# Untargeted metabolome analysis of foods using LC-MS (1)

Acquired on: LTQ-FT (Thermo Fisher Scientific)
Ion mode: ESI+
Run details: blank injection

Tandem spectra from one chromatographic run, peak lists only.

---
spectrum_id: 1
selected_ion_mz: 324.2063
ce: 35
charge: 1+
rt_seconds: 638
mz: [268.1543,279.1099]
intensity: [1.000,0.021]

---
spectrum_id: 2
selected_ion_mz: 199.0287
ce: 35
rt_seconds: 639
mz: [96.9576,100.0684,107.1421,109.9834,110.9526,121.0142,127.9699,157.8922,163.0039,181.1880]
intensity: [0.335,0.212,0.129,0.136,0.319,0.263,0.158,1.000,0.175,0.379]

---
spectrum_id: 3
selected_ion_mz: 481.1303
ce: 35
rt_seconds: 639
mz: [163.1103,323.7107,368.8992,396.9523,452.2200,462.7971]
intensity: [0.309,0.124,0.200,0.239,1.000,0.840]

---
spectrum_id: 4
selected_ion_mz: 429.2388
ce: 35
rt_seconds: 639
mz: [179.1207,197.0299,221.2202,243.1397,244.1335,333.8006,339.2145,341.2198,383.0432,401.2815]
intensity: [0.460,0.973,0.807,0.809,0.419,0.425,0.873,1.000,0.939,0.780]

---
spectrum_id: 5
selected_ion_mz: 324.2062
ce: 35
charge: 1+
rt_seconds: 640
mz: [212.0146,268.1323]
intensity: [0.020,1.000]

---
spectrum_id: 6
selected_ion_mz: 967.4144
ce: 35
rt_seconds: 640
mz: [393.1062,891.6154,912.4150,923.8358,924.7712,949.6789,950.6475]
intensity: [0.144,0.630,0.185,0.736,1.000,0.583,0.564]

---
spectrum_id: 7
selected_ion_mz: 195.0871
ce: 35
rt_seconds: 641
mz: [132.8979,138.0808,149.0071,153.8517,158.8821,176.9908,179.0953,181.0704]
intensity: [0.036,1.000,0.034,0.071,0.045,0.128,0.028,0.049]

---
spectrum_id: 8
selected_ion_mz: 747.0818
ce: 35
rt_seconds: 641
mz: [430.1957,625.5650,700.8121,705.6735,728.3522,729.3947]
intensity: [1.000,0.837,0.125,0.087,0.236,0.997]

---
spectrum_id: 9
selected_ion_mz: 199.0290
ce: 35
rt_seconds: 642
mz: [82.9449,97.0719,97.9583,99.9913,106.9983,121.0363,121.9753,125.0140,157.9917,181.1677]
intensity: [0.399,0.314,0.215,0.392,0.266,0.464,0.160,0.364,1.000,0.355]

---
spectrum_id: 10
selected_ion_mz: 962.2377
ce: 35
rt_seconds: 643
mz: [770.9883,855.4142,880.0469,885.6528,915.4576]
intensity: [0.718,0.192,1.000,0.506,0.839]

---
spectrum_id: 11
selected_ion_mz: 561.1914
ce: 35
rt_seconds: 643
mz: [520.1142,524.9916]
intensity: [1.000,0.658]

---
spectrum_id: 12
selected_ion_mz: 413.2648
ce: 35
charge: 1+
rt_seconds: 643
mz: [216.2213,272.8716,301.1478,302.1877,327.3870,367.2832,368.9049,374.0403,381.6657,395.9102]
intensity: [0.349,0.387,0.285,0.753,0.519,1.000,0.458,0.340,0.506,0.325]

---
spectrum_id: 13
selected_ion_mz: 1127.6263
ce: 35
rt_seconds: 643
mz: [1072.9766,1109.9304]
intensity: [0.183,1.000]

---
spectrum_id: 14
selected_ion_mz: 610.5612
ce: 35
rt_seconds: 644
mz: [355.2106,531.2559,569.3571]
intensity: [1.000,0.407,0.132]

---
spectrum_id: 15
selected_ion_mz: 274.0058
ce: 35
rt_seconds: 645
mz: [185.2330,191.1537,203.1790,229.1720,231.0799,232.9785,255.2779,259.2051,260.1284,271.7475]
intensity: [0.286,0.534,0.371,0.573,0.370,0.472,1.000,0.396,0.328,0.369]

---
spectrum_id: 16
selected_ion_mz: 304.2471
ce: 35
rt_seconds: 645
mz: [132.1476,208.2664,219.0329,257.8438,258.8282,262.9916,263.8709,280.9069,286.1091,287.0568]
intensity: [0.233,0.113,0.114,0.385,0.372,0.602,1.000,0.177,0.133,0.700]

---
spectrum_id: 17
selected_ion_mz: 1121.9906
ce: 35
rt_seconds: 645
mz: [677.8385,777.8694,799.0452,858.4395,878.1145,879.2267,890.1360,970.5848,990.1372,991.1028]
intensity: [0.090,0.088,0.113,0.148,0.324,0.138,0.536,0.087,1.000,0.214]

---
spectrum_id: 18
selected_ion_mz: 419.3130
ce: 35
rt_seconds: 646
mz: [149.0896,275.1310,293.1491,333.3625,343.4050,372.9303,374.8559,378.1565,379.0032,402.4612]
intensity: [0.150,0.069,0.066,0.121,0.051,0.196,0.048,1.000,0.286,0.101]

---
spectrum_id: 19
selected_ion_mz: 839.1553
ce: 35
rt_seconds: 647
mz: [361.2427,837.5007]
intensity: [1.000,0.122]

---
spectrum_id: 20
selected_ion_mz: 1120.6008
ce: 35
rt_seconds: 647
mz: [341.2794,398.7794,434.3123,490.3357,507.5106,562.0518,626.3431,762.4561,990.0001]
intensity: [0.318,0.120,0.210,0.314,0.439,1.000,0.374,0.331,0.532]

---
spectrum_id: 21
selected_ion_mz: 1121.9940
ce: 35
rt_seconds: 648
mz: [450.7982,566.2561,677.9327,778.3097,779.1981,878.4044,884.9023,890.0509,990.0615,990.8997]
intensity: [0.183,0.114,0.126,0.262,0.109,0.176,0.114,0.330,1.000,0.277]

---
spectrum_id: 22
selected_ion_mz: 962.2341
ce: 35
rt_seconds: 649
mz: [574.1092,915.9514]
intensity: [1.000,0.382]

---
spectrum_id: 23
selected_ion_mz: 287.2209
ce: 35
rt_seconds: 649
mz: [149.0422,163.1190,165.0338,174.9562,189.1448,204.9704,225.0518,227.2687,245.8180,269.1612]
intensity: [0.195,0.508,0.250,1.000,0.628,0.161,0.219,0.325,0.480,0.982]

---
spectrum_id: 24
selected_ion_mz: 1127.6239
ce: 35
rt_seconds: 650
mz: [786.1184,849.3477,1074.3759,1106.6586]
intensity: [0.164,0.223,1.000,0.372]

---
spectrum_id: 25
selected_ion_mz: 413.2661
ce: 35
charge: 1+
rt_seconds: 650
mz: [213.2566,222.7630,253.1982,255.2645,301.2384,342.0807,353.2696,367.0616,369.4139,385.1790]
intensity: [0.044,0.094,0.146,0.134,1.000,0.271,0.119,0.070,0.318,0.335]

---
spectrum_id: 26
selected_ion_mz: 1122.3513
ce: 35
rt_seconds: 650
mz: [463.2438,686.9995,767.4683,776.1053,778.1349,890.0651,890.9730,970.1853,990.0647,991.0610]
intensity: [0.082,0.066,0.085,0.058,0.272,0.193,0.259,0.191,1.000,0.162]

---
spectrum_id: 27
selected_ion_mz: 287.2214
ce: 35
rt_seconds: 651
mz: [134.9648,159.0694,173.2091,174.9254,176.0342,187.1317,241.2408,244.3070,245.9414,269.1616]
intensity: [0.086,0.089,0.247,0.214,0.086,0.287,0.159,0.109,0.096,1.000]

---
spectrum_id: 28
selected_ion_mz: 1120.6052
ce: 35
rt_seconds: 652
mz: [364.7535,642.7980,780.7764,877.9866]
intensity: [0.797,1.000,0.852,0.397]

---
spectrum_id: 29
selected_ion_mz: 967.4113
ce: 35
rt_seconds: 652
mz: [549.2195,858.5538,923.4291,939.1923]
intensity: [0.118,1.000,0.451,0.298]

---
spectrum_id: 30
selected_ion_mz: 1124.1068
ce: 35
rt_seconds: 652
mz: [331.7973,472.2812,734.3676,860.2261,880.0944,892.0800,1104.1367]
intensity: [1.000,0.391,0.337,0.179,0.313,0.109,0.318]

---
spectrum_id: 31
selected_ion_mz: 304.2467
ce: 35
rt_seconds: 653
mz: [198.8291,227.8350,245.8737,259.0021,262.9955,263.7223,280.7614,284.3392,286.7789,292.1649]
intensity: [0.141,0.139,0.191,0.373,1.000,0.457,0.235,0.165,0.833,0.093]

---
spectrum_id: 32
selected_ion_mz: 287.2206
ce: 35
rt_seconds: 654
mz: [199.0270,201.0473,213.1155,222.9353,225.0901,227.1000,245.0286,251.2904,259.1081,269.1262]
intensity: [0.143,0.073,0.157,0.133,0.114,0.209,0.400,0.079,0.193,1.000]

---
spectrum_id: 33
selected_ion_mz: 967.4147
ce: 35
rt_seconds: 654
mz: [852.5799,884.6881,898.3922,921.8534,922.6063,932.3459]
intensity: [0.141,0.256,0.201,0.156,1.000,0.240]

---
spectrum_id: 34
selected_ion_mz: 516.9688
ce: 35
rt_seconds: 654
mz: [333.8475,481.1644,486.1874,494.6606]
intensity: [0.089,1.000,0.344,0.543]

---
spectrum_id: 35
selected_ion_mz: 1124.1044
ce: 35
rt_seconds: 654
mz: [805.5662,858.1382,991.0562,992.4030,1044.7743]
intensity: [0.202,0.197,1.000,0.182,0.116]

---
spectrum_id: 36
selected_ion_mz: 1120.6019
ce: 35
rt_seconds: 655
mz: [659.9352,714.4692,790.0314,877.7189,931.2684,990.2267]
intensity: [0.754,0.700,0.838,0.801,0.580,1.000]

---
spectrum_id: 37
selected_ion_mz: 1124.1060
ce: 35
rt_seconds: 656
mz: [434.9419,879.9717,991.0200,993.3149,1103.1914]
intensity: [0.385,0.686,1.000,0.583,0.388]

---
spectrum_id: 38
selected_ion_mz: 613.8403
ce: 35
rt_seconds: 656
mz: [531.0931,541.1277,585.0385,595.0140]
intensity: [1.000,0.449,0.385,0.600]

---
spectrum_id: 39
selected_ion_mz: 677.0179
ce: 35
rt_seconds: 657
mz: [269.0888,499.5001,514.7048,542.2286,575.8376,630.3262]
intensity: [0.132,0.289,0.450,0.393,0.629,1.000]

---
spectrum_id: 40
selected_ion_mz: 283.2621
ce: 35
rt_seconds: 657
mz: [111.0732,121.0013,133.0312,165.1318,180.7828,213.1519,241.1400,242.0395,247.1793,265.1779]
intensity: [0.052,0.090,0.114,0.037,0.046,0.055,0.358,0.168,0.168,1.000]

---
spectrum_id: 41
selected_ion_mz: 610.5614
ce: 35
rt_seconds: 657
mz: [267.1210,355.0322,410.7706,485.3434,546.7010,549.1016,573.6924,589.4788,592.4149,593.2588]
intensity: [0.309,0.101,0.355,0.381,0.081,0.062,0.231,0.239,1.000,0.438]

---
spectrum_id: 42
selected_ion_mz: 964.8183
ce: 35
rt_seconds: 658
mz: [723.8005,739.7216,817.0138,922.7175]
intensity: [0.685,0.672,1.000,0.844]

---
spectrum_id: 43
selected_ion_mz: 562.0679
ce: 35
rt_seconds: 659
mz: [490.3416,501.9101,515.6133,519.3126,526.5883,527.3939,536.7765,542.7890,547.7880,553.4594]
intensity: [0.589,0.444,0.344,1.000,0.269,0.443,0.215,0.245,0.288,0.399]

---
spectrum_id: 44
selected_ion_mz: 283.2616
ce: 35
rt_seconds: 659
mz: [179.1703,191.0067,213.1164,223.1282,239.1160,241.1489,241.9889,247.2765,255.1708,265.1908]
intensity: [0.058,0.043,0.110,0.055,0.048,0.368,0.075,0.203,0.147,1.000]

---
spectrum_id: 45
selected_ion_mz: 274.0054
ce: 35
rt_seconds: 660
mz: [148.9026,214.9970,217.1603,233.0471,237.9440,239.1662,250.8672,255.2330,256.3069,260.2360]
intensity: [0.170,0.089,0.268,0.279,0.221,0.083,0.164,1.000,0.293,0.102]

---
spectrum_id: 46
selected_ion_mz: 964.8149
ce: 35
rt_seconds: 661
mz: [350.2890,351.9003,824.2443,869.4697,877.8157,920.6491,928.1522]
intensity: [0.363,0.302,0.101,0.091,1.000,0.364,0.642]

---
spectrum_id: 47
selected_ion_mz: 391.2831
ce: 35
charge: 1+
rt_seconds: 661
mz: [149.0534,150.1460,260.2333,278.9927,280.2639,292.0009,347.7369,351.0244,374.4516]
intensity: [0.627,0.447,0.135,0.089,1.000,0.119,0.081,0.035,0.474]

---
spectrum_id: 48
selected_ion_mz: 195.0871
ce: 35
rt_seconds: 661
mz: [88.9680,133.0013,137.9420,150.8941,177.1471,179.9096]
intensity: [0.037,0.050,1.000,0.093,0.094,0.025]

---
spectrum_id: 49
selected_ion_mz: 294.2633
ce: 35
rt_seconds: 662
mz: [172.9981,249.1406,252.8679,253.8427,276.1968,277.0163]
intensity: [0.068,1.000,0.048,0.057,0.075,0.027]

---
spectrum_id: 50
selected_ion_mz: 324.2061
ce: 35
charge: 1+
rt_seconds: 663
mz: [212.1396,268.1818]
intensity: [0.034,1.000]

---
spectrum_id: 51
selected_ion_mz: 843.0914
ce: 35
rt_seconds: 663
mz: [262.4749,525.6614,796.7839]
intensity: [0.628,1.000,0.785]

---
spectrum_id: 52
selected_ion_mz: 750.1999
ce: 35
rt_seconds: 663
mz: [665.9852,710.6223,730.3100]
intensity: [0.343,1.000,0.962]

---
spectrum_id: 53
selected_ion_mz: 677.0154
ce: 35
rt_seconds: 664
mz: [373.2758,557.9730,609.8057,630.4114,639.0610,641.4358,642.2487,658.5553,659.5448]
intensity: [0.415,0.312,0.276,0.338,1.000,0.734,0.452,0.074,0.302]

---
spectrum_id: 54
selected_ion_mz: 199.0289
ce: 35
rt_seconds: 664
mz: [96.9968,106.9313,108.0613,110.0608,110.9478,121.0204,157.9778,163.0030,164.1811,181.0205]
intensity: [0.190,0.099,0.141,0.082,0.497,0.216,1.000,0.231,0.097,0.610]

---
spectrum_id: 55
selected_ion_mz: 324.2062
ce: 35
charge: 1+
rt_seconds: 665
mz: [212.1740,268.1339,279.0661]
intensity: [0.041,1.000,0.029]

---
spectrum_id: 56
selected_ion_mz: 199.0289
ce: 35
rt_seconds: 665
mz: [69.0487,82.9760,97.1180,107.0429,110.9388,114.0691,120.9982,135.0096,157.8397,181.0637]
intensity: [0.092,0.090,0.134,0.115,0.529,0.101,0.280,0.143,1.000,0.528]

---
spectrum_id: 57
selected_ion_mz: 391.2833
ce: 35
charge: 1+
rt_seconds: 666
mz: [148.9331,150.0396,166.9209,168.0762,279.0852,279.9973,346.1639,347.4265,371.4202,375.3685]
intensity: [1.000,0.624,0.238,0.171,0.311,0.803,0.177,0.385,0.214,0.393]

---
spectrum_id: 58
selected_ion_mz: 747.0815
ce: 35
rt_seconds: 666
mz: [658.6609,674.4410,728.0521,728.6627]
intensity: [0.617,1.000,0.468,0.264]

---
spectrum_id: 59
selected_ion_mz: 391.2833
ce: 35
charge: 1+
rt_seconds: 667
mz: [148.9677,150.0023,235.2275,259.8929,261.1371,261.9705,278.9562,280.0615,302.9700,374.3691]
intensity: [0.489,0.638,0.170,0.214,0.289,0.354,0.397,1.000,0.184,0.344]

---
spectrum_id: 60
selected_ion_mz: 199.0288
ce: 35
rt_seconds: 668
mz: [82.9315,95.1015,97.0044,100.0245,107.0368,111.0658,114.0838,120.9879,137.0548,158.0023]
intensity: [0.552,0.249,0.259,0.138,0.304,0.536,0.121,0.262,0.218,1.000]

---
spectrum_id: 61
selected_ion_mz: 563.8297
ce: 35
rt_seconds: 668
mz: [386.3502,437.9621,508.7929,521.9679,522.9398,545.1160,554.0974]
intensity: [0.099,0.107,0.495,0.738,0.262,0.333,1.000]

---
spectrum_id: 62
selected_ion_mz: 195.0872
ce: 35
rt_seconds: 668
mz: [88.9492,133.0116,137.9194,150.9804,163.0920,173.1182,173.9658,177.1336,183.0298]
intensity: [0.043,0.059,1.000,0.042,0.021,0.022,0.032,0.124,0.031]

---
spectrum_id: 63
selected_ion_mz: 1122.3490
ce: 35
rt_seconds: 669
mz: [668.0294,778.1315,790.3088,858.3574,870.4448,877.8558,879.1965,890.1073,990.1781,991.1459]
intensity: [0.092,0.140,0.063,0.086,0.063,0.224,0.156,0.252,1.000,0.214]

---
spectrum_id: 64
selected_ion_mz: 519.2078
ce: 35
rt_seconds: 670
mz: [281.1025,447.3097,472.6663,478.0507,488.1972,490.8955,500.1362,501.1376,502.8468]
intensity: [1.000,0.226,0.056,0.128,0.575,0.118,0.147,0.094,0.207]

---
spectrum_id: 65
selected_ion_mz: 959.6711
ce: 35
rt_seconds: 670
mz: [946.8692]
intensity: [1.000]

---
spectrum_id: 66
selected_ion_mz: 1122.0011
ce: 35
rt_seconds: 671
mz: [546.0217,776.4969,778.3997,795.2574,866.2720,878.1296,890.2250,990.0321,991.0276,1090.2861]
intensity: [0.035,0.058,0.166,0.048,0.037,0.119,0.328,1.000,0.055,0.055]

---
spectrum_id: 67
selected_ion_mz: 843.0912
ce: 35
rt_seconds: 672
mz: [490.6921,823.5370]
intensity: [0.598,1.000]

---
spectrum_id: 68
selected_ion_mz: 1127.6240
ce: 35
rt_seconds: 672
mz: [470.7669,728.9340,982.8081]
intensity: [1.000,0.652,0.554]

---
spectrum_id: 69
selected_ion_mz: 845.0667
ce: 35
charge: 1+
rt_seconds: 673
mz: [772.7104,808.8118]
intensity: [0.311,1.000]

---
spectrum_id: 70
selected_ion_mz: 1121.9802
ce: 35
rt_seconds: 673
mz: [678.2437,758.0909,766.3948,767.0599,790.0463,878.0946,890.1564,891.3975,990.0461,991.1667]
intensity: [0.051,0.078,0.051,0.055,0.046,0.239,0.202,0.053,1.000,0.135]

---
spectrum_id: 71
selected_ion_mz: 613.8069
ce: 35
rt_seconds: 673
mz: [299.0988,356.9297,491.0441,557.0509,567.6900,589.9018,593.1716,595.6356,596.8702,601.0970]
intensity: [0.180,0.149,0.671,0.896,0.911,0.699,0.507,0.642,0.314,1.000]

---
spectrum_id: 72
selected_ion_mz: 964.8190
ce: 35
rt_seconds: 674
mz: [956.0556]
intensity: [1.000]

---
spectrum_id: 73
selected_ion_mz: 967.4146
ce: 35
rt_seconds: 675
mz: [906.6672,946.7751,949.4899,957.1394]
intensity: [1.000,0.347,0.556,0.374]

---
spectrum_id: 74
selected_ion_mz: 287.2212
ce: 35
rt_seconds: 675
mz: [148.0845,175.0236,222.8604,224.9976,227.1245,241.0164,245.2760,246.1050,246.9350,269.1259]
intensity: [0.183,0.529,0.333,0.354,0.334,0.158,0.497,0.351,0.232,1.000]

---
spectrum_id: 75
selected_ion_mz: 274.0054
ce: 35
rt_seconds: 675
mz: [93.0430,189.1486,193.2375,230.2422,231.2227,232.8849,245.8627,255.2672,256.2333,257.2751]
intensity: [0.121,0.161,0.130,0.249,0.170,0.131,0.455,1.000,0.357,0.360]

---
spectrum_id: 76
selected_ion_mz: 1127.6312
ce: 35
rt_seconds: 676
mz: [677.0227,749.2626,1057.6190,1122.8204]
intensity: [0.500,0.978,1.000,0.714]

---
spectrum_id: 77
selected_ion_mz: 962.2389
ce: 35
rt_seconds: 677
mz: [389.4176,637.2912,900.4656]
intensity: [1.000,0.767,0.228]

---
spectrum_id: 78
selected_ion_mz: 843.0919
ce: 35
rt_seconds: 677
mz: [754.3270,806.9044,807.5182,809.5848,812.5219,834.3548]
intensity: [0.527,0.889,0.589,1.000,0.751,0.589]

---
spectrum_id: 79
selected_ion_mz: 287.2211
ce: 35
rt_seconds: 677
mz: [149.0164,163.1167,174.8897,177.1657,222.9825,225.1728,243.0126,245.8674,259.2643,269.1442]
intensity: [0.202,0.185,0.191,0.250,0.136,0.111,0.145,0.093,0.227,1.000]

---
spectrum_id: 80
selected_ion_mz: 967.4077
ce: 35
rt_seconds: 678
mz: [863.8237,916.6942,936.7147]
intensity: [0.101,1.000,0.669]

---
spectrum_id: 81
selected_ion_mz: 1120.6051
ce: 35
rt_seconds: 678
mz: [796.6099,990.1207,1092.7706,1106.0100]
intensity: [0.821,1.000,0.466,0.333]

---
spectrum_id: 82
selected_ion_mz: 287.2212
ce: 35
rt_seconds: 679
mz: [224.9712,226.0202,259.1816,266.9992,269.1500]
intensity: [0.192,0.107,0.666,0.487,1.000]

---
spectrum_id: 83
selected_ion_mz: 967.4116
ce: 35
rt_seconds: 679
mz: [403.9238,566.3649,769.3923,871.4622,958.2493]
intensity: [0.529,0.132,0.088,0.376,1.000]

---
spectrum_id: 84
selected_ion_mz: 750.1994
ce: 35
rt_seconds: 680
mz: [634.1774,700.9399,709.6447,713.8109,728.2285,731.9315]
intensity: [0.098,1.000,0.131,0.111,0.357,0.572]

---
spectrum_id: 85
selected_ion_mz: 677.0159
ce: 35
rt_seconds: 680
mz: [382.7046,501.6737,541.2028,596.4877,631.0413,633.6121,635.8555,657.8362,659.1016,662.8792]
intensity: [0.248,0.945,0.483,1.000,0.554,0.344,0.438,0.127,0.136,0.866]

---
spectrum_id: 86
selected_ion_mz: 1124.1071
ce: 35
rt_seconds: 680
mz: [674.7850,757.7813,992.0280,1016.8053]
intensity: [0.099,0.155,1.000,0.195]

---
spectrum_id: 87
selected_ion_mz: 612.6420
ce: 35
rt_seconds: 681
mz: [180.1958,281.3183,354.9473,356.0242,485.1829,539.1500,566.6866,579.4669,591.9993,603.9985]
intensity: [0.343,0.692,0.210,0.270,0.422,0.590,0.832,0.649,0.704,1.000]

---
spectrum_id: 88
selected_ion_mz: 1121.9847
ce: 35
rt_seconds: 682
mz: [415.2488,431.0424,561.9650,766.6537,789.8855,870.2378,878.3094,890.2587,970.0198,990.0852]
intensity: [0.088,0.163,0.134,0.193,0.170,0.053,0.176,0.382,0.315,1.000]

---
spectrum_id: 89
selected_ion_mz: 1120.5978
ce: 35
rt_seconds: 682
mz: [456.3952,619.2633,666.1474,758.0421,878.2001,970.2047,990.2917,1072.6918,1102.6570]
intensity: [0.283,0.417,0.276,0.345,0.385,0.065,1.000,0.081,0.746]

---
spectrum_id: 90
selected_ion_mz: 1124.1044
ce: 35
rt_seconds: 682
mz: [611.7418,892.3368,992.1925,1103.9288]
intensity: [0.241,0.435,1.000,0.447]

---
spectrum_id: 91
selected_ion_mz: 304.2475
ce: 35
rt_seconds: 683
mz: [111.0664,199.0750,220.1581,258.1923,262.9714,263.9117,276.7837,280.8129,286.1840,287.0218]
intensity: [0.113,0.230,0.142,0.187,1.000,0.507,0.100,0.161,0.724,0.801]

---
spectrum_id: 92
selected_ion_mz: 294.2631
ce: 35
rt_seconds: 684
mz: [249.0963,252.8591,253.7760,267.2413,276.3065]
intensity: [1.000,0.055,0.040,0.024,0.056]

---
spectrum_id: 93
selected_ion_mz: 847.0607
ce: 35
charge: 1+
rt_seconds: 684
mz: [255.2115,724.6271,821.2395,834.7094,838.2775]
intensity: [0.121,0.241,0.831,0.394,1.000]

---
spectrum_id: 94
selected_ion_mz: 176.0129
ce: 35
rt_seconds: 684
mz: [119.1618,121.0853,130.1014,132.9514,134.0615,134.9900,155.8184,157.9543]
intensity: [0.067,0.079,0.087,0.024,0.033,0.877,0.094,1.000]

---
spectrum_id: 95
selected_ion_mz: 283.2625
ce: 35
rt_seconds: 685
mz: [128.9132,134.9406,143.0482,171.0160,171.8851,209.1573,241.1207,241.9107,247.2027,265.2734]
intensity: [0.070,0.051,0.105,0.085,0.091,0.096,0.536,0.641,0.345,1.000]

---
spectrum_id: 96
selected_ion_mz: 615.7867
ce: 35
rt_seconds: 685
mz: [273.0617,435.3212,483.0953,498.7153,568.8456,578.3781,583.2324,595.6281,597.9063]
intensity: [0.348,0.271,0.672,1.000,0.465,0.274,0.662,0.414,0.650]

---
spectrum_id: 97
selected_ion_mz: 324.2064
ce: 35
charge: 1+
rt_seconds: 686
mz: [212.1076,268.2135]
intensity: [0.022,1.000]

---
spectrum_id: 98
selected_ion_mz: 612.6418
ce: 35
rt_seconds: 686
mz: [281.2095,296.8889,299.1359,468.1081,499.0167,569.1648,571.2916,572.1834,595.3105,600.7249]
intensity: [0.212,0.182,0.126,0.232,0.155,0.357,0.131,0.173,0.326,1.000]

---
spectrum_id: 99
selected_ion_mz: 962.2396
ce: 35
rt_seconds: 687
mz: [252.8590,622.3472,926.6676]
intensity: [0.486,0.202,1.000]

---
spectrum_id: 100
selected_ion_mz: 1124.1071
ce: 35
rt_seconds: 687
mz: [392.0660,678.8479,733.5168,792.2439,891.6031,962.3529]
intensity: [0.231,0.217,0.156,1.000,0.694,0.276]
